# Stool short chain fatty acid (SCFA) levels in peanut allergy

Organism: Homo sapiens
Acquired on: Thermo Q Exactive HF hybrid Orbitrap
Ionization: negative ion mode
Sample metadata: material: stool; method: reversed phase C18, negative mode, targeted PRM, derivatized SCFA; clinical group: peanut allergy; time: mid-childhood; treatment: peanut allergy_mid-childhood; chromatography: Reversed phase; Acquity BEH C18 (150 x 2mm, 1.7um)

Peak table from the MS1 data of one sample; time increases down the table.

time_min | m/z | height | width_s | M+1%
5.10 | 168.9477 | 6.7e3 | 4 | -
5.10 | 375.8433 | 1.0e4 | 7 | -
5.10 | 391.8965 | 9.8e3 | 12 | -
5.10 | 273.9231 | 9.1e3 | 9 | -
5.10 | 367.9062 | 8.2e3 | 6 | -
5.10 | 246.9229 | 7.3e3 | 4 | -
5.10 | 231.8707 | 6.8e3 | 2 | -
5.10 | 340.8767 | 6.7e3 | 2 | -
5.10 | 301.9054 | 6.5e3 | 3 | -
5.11 | 322.1517 | 1.2e4 | 3 | -
5.11 | 266.9942 | 8.3e3 | 5 | -
5.11 | 433.8363 | 7.2e3 | 7 | -
5.11 | 400.9091 | 6.6e3 | 2 | -
5.12 | 235.8612 | 1.0e4 | 14 | -
5.12 | 184.8888 | 7.1e3 | 4 | -
5.12 | 231.0869 | 6.4e3 | 4 | -
5.12 | 365.8487 | 6.3e3 | 4 | -
5.12 | 254.9053 | 9.3e3 | 23 | -
5.12 | 199.8041 | 7.7e3 | 3 | -
5.12 | 417.9247 | 7.0e3 | 4 | -
5.13 | 323.0993 | 8.0e3 | 2 | -
5.13 | 301.9342 | 7.5e3 | 3 | -
5.13 | 236.1035 | 6.9e3 | 5 | -
5.14 | 269.0486 | 1.3e4 | 61 | -
5.14 | 317.9216 | 7.4e3 | 3 | -
5.15 | 390.8917 | 8.1e3 | 3 | -
5.15 | 244.9392 | 8.1e3 | 5 | -
5.15 | 150.8855 | 6.8e3 | 3 | -
5.15 | 405.8760 | 8.5e3 | 5 | -
5.15 | 207.9753 | 7.0e3 | 3 | -
5.15 | 242.8748 | 6.6e3 | 1 | -
5.15 | 387.8758 | 6.4e3 | 5 | -
5.16 | 271.9068 | 7.6e3 | 2 | -
5.16 | 164.8944 | 6.9e3 | 5 | -
5.16 | 237.8971 | 1.0e4 | 14 | -
5.16 | 355.8548 | 9.8e3 | 7 | -
5.16 | 349.0592 | 8.6e3 | 2 | -
5.16 | 257.1027 | 7.8e3 | 9 | -
5.17 | 362.9747 | 3.1e4 | 4 | -
5.17 | 383.0075 | 1.4e4 | 4 | -
5.17 | 396.9533 | 1.2e4 | 3 | -
5.17 | 168.9469 | 9.5e3 | 2 | -
5.17 | 226.8990 | 7.7e3 | 3 | -
5.17 | 163.9403 | 7.5e3 | 7 | -
5.17 | 359.9689 | 3.0e4 | 5 | -
5.17 | 387.9432 | 2.0e4 | 5 | -
5.17 | 383.0276 | 1.8e4 | 4 | -
5.17 | 377.0587 | 1.5e4 | 3 | -
5.17 | 451.0246 | 1.5e4 | 4 | -
5.17 | 429.0424 | 1.2e4 | 3 | -
5.17 | 451.0150 | 1.0e4 | 3 | -
5.17 | 380.9927 | 9.7e3 | 2 | -
5.17 | 203.0917 | 9.2e3 | 18 | -
5.17 | 399.9688 | 8.9e3 | 2 | -
5.17 | 406.0143 | 8.4e3 | 2 | -
5.17 | 445.0461 | 7.9e3 | 1 | -
5.18 | 383.0371 | 2.9e4 | 3 | -
5.18 | 397.9718 | 2.6e4 | 3 | -
5.18 | 367.0422 | 2.5e4 | 3 | -
5.18 | 457.0118 | 2.3e4 | 3 | -
5.18 | 450.9948 | 1.8e4 | 4 | -
5.18 | 378.9954 | 1.5e4 | 3 | -
5.18 | 381.0141 | 1.4e4 | 4 | -
5.18 | 417.0166 | 1.1e4 | 3 | -
5.18 | 391.8965 | 1.1e4 | 32 | -
5.18 | 459.0089 | 9.4e3 | 1 | -
5.18 | 165.9295 | 8.8e3 | 3 | -
5.18 | 457.9832 | 8.7e3 | 1 | -
5.18 | 419.0138 | 8.5e3 | 3 | -
5.18 | 430.9903 | 8.4e3 | 3 | -
5.18 | 199.0016 | 8.0e3 | 6 | -
5.18 | 301.0748 | 7.9e3 | 10 | -
5.18 | 389.9402 | 1.8e4 | 4 | -
5.18 | 332.0630 | 1.1e4 | 3 | -
5.18 | 365.0033 | 9.0e3 | 3 | -
5.18 | 214.1442 | 8.1e3 | 3 | -
5.18 | 357.0136 | 7.8e3 | 3 | -
5.18 | 158.8918 | 7.4e3 | 16 | -
5.19 | 416.0434 | 2.1e4 | 4 | -
5.19 | 217.9580 | 1.1e4 | 4 | -
5.19 | 371.0110 | 8.8e3 | 1 | -
5.19 | 361.9667 | 2.1e4 | 5 | -
5.19 | 258.8917 | 7.3e3 | 14 | -
5.19 | 215.0666 | 7.4e3 | 6 | -
5.19 | 226.9001 | 7.3e3 | 2 | -
5.19 | 231.0869 | 6.6e3 | 3 | -
5.20 | 375.8433 | 8.2e3 | 6 | -
5.20 | 322.1517 | 7.8e3 | 2 | -
5.20 | 216.8885 | 8.5e3 | 3 | -
5.20 | 168.9473 | 7.1e3 | 3 | -
5.20 | 242.8869 | 7.0e3 | 5 | -
5.21 | 173.0445 | 7.4e3 | 2 | -
5.21 | 314.8734 | 7.1e3 | 5 | -
5.21 | 180.9292 | 1.2e4 | 15 | -
5.21 | 384.8618 | 7.6e3 | 2 | -
5.21 | 159.1015 | 7.3e3 | 6 | -
5.21 | 469.9124 | 7.3e3 | 3 | -
5.21 | 152.9243 | 6.6e3 | 2 | -
5.22 | 163.9403 | 8.6e3 | 4 | -
5.22 | 161.0445 | 6.8e3 | 2 | -
